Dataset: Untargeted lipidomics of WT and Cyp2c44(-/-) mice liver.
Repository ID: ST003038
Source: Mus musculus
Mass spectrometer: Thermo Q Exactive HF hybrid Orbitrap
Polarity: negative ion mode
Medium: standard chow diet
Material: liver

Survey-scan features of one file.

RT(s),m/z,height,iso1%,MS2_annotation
29,255.2331,2.9e7,18,
29,283.2642,4.7e6,20,
29,286.2152,3.0e6,-,
29,269.2123,2.2e6,18,C16H29O3-
29,297.2440,2.2e6,-,C18H33O3-
29,227.1291,2.1e6,-,C12H19O4-
29,295.2284,1.9e6,21,C18H31O3-
29,209.1185,1.9e6,11,C12H17O3-
30,278.2259,1.8e6,-,
30,225.1134,1.4e6,12,C12H17O4-
31,212.0753,2.5e6,21,
79,316.9484,3.8e7,6,
79,248.9606,3.4e7,4,
79,384.9359,2.9e7,8,
79,452.9232,2.6e7,8,
79,520.9104,1.9e7,9,
79,588.8975,1.6e7,10,
79,656.8850,1.1e7,12,
79,724.8731,7.7e6,15,
79,792.8607,5.6e6,13,
79,306.9198,4.5e6,4,
79,672.8591,4.2e6,11,
79,374.9071,3.6e6,6,
79,740.8471,3.4e6,14,
79,860.8483,3.4e6,15,
79,578.8688,3.0e6,10,
79,808.8348,2.5e6,16,
79,646.8563,2.5e6,11,
79,714.8440,2.2e6,14,
79,928.8359,1.8e6,17,
79,782.8319,1.7e6,13,
79,876.8223,1.7e6,22,
80,468.8968,5.9e6,7,
80,536.8845,5.5e6,7,
80,604.8715,5.3e6,9,
80,400.9096,5.1e6,8,
80,332.9225,4.6e6,6,
80,442.8944,3.9e6,7,
80,510.8815,3.5e6,9,
80,238.9318,2.5e6,-,
80,264.9345,2.2e6,7,
81,271.0063,1.4e6,-,
89,317.1249,6.6e6,16,C14H21O8-
89,257.1034,6.0e6,13,C12H17O6-
89,239.0928,4.9e6,14,C12H15O5-
89,303.1093,3.9e6,14,C13H19O8-
89,331.1407,3.4e6,17,C15H23O8-
89,271.1190,3.0e6,14,
89,347.1355,3.0e6,17,
89,315.1459,2.5e6,16,
89,319.1405,2.5e6,14,
89,329.1614,2.4e6,17,
89,289.1298,2.2e6,-,C13H21O7-
89,313.1303,2.1e6,-,
89,359.1358,2.1e6,15,
89,301.1300,2.0e6,15,
89,333.1563,2.0e6,-,
89,315.1096,2.0e6,-,
89,287.1142,2.0e6,-,
89,201.0771,1.7e6,-,C9H13O5-
89,329.1250,1.7e6,-,
89,273.0983,1.7e6,-,
89,377.1825,1.6e6,20,
89,227.0928,1.6e6,-,C11H15O5-
89,363.1672,1.6e6,-,
89,375.1308,1.5e6,-,
89,389.1465,1.5e6,17,C17H25O10-
89,287.1505,1.4e6,-,
90,361.1513,5.0e6,16,C16H25O9-
90,375.1668,3.7e6,18,
90,359.1720,3.6e6,19,
90,419.1933,3.5e6,20,
90,417.1776,3.5e6,22,
90,373.1511,3.3e6,19,
90,317.1611,3.2e6,16,
90,431.1929,2.9e6,22,C20H31O10-
90,345.1562,2.9e6,19,C16H25O8-
90,389.1827,2.8e6,20,C18H29O9-
90,514.2850,2.6e6,33,
90,375.2030,2.6e6,21,
90,403.1618,2.5e6,19,
90,343.1405,2.5e6,20,
90,391.1984,2.4e6,19,
90,387.1670,2.3e6,21,
90,299.1144,2.3e6,-,C14H19O7-
90,417.2138,2.3e6,24,
90,433.2087,2.2e6,23,
90,401.1825,2.2e6,21,
90,373.1875,2.2e6,20,C18H29O8-
90,241.1085,2.2e6,-,C12H17O5-
90,475.2191,2.1e6,23,C22H35O11-
90,273.1346,2.1e6,-,C13H21O6-
90,357.1564,2.0e6,18,
90,445.2087,1.9e6,26,
90,347.1719,1.9e6,20,
90,461.2038,1.8e6,21,C21H33O11-
90,405.1778,1.8e6,21,
90,391.1624,1.8e6,15,
90,489.2349,1.8e6,25,C23H37O11-
90,327.1458,1.8e6,-,
90,387.2033,1.7e6,22,
90,377.1465,1.7e6,-,
90,447.1881,1.7e6,21,
90,473.2032,1.7e6,23,
90,361.1876,1.6e6,-,
90,415.1619,1.6e6,23,
90,429.1772,1.6e6,22,
90,405.2138,1.6e6,19,
90,443.1930,1.5e6,23,
90,459.1880,1.5e6,23,
90,385.1513,1.5e6,-,
90,371.1355,1.4e6,-,
90,449.2042,1.4e6,22,
90,223.0979,1.4e6,-,C12H15O4-
90,433.1727,1.4e6,-,
90,335.1359,1.4e6,-,C14H23O9-
90,229.1083,1.4e6,-,
90,487.2189,1.4e6,-,
90,429.2137,1.4e6,24,
92,283.1192,3.3e6,17,C14H19O6-
92,403.1980,3.3e6,19,
92,435.1882,2.1e6,19,C19H31O11-
92,215.0926,1.9e6,-,C10H15O5-
92,415.1983,1.7e6,21,
92,461.2403,1.7e6,27,
92,371.1719,1.5e6,22,
92,463.2197,1.5e6,26,
92,435.2245,1.5e6,25,
92,433.2448,1.5e6,25,
92,399.1667,1.4e6,23,
93,459.2245,1.8e6,29,C22H35O10-
94,213.1135,1.9e7,11,C11H17O4-
98,447.2244,2.4e6,26,
98,477.2348,2.2e6,23,C22H37O11-
99,275.1140,2.3e6,-,C12H19O7-
99,431.2292,1.8e6,24,
99,201.1136,1.7e6,-,C10H17O4-
100,533.3137,3.8e6,36,
100,505.2663,1.6e6,24,
100,317.1767,1.5e6,-,C19H25O4-
104,391.2134,2.3e6,26,
105,391.1626,2.2e6,-,
105,259.1190,1.9e6,-,C12H19O6-
109,533.3138,3.8e6,37,
110,453.2867,9.4e6,27,
110,221.0823,1.5e6,-,
110,299.1874,1.4e6,-,
112,499.3081,1.9e6,33,
116,451.2712,1.8e6,-,C25H39O7-
122,293.1768,4.2e6,19,
129,255.8230,2.2e6,-,
130,257.8198,2.1e6,-,
139,239.1295,3.0e6,14,C13H19O4-
165,361.2398,1.6e6,26,C22H33O4-
197,586.3155,3.1e6,32,LPC 20:5; C28H48NO7P [M+HCOO]-
197,568.2686,2.6e6,30,C28H43NO9P-
204,498.2636,2.9e6,28,LPE 20:5; C25H42NO7P [M-H]-
207,619.2892,3.3e6,34,LPI 20:4; C29H49O12P [M-H]-
211,317.2130,1.7e6,22,
218,498.2636,1.5e6,27,LPE 20:5; C25H42NO7P [M-H]-
220,343.2288,7.4e6,24,
220,311.1431,1.7e6,21,
221,383.2813,1.7e6,23,C22H39O5-
228,295.2286,7.7e6,20,C18H31O3-
228,434.2378,1.6e6,27,
230,538.3158,1.7e6,30,
231,432.2220,3.9e6,27,C24H34NO4S-
234,293.2128,1.4e6,20,
235,319.2285,4.3e6,22,C20H31O3-
235,311.2236,1.5e6,21,C18H31O4-
236,612.3304,1.1e8,35,LPC 22:6; C30H50NO7P [M+HCOO]-
238,1179.6639,3.1e6,69,
241,297.2441,1.9e6,19,
243,386.2377,7.1e6,23,C20H36NO4S-
245,524.2786,1.7e8,30,
245,1049.5646,6.6e6,61,
247,538.3150,5.2e6,28,
247,1067.6114,2.6e6,58,
248,319.2284,2.9e6,24,FA 20:4;O; C20H32O3 [M-H]-
249,588.3306,6.4e7,33,
251,612.3302,3.5e7,34,
252,355.2860,2.1e6,22,C21H39O4-
254,450.2630,4.4e6,24,
255,564.3304,1.2e8,30,LPC 18:2; C26H50NO7P [M+HCOO]-
255,1083.6638,3.6e6,58,
255,297.2441,1.7e6,21,C18H33O3-
256,1043.6115,3.1e6,60,
256,1019.6116,2.3e6,51,
258,524.2785,8.5e7,31,
258,500.2789,6.7e7,28,
258,1025.5647,2.2e6,51,
262,614.3460,5.6e6,34,LPC 22:5; C30H52NO7P [M+HCOO]-
263,476.2787,3.1e7,26,
263,588.3307,2.3e7,32,LPC 20:4; C28H50NO7P [M+HCOO]-
270,500.2790,3.2e7,28,
270,526.2944,7.3e6,30,LPE 22:5; C27H46NO7P [M-H]-
272,564.3306,4.6e7,31,LPC 18:2; C26H50NO7P [M+HCOO]-
273,367.2860,2.6e6,24,C22H39O4-
274,526.3155,3.1e6,28,
275,614.3466,1.6e6,35,LPC 22:5; C30H52NO7P [M+HCOO]-
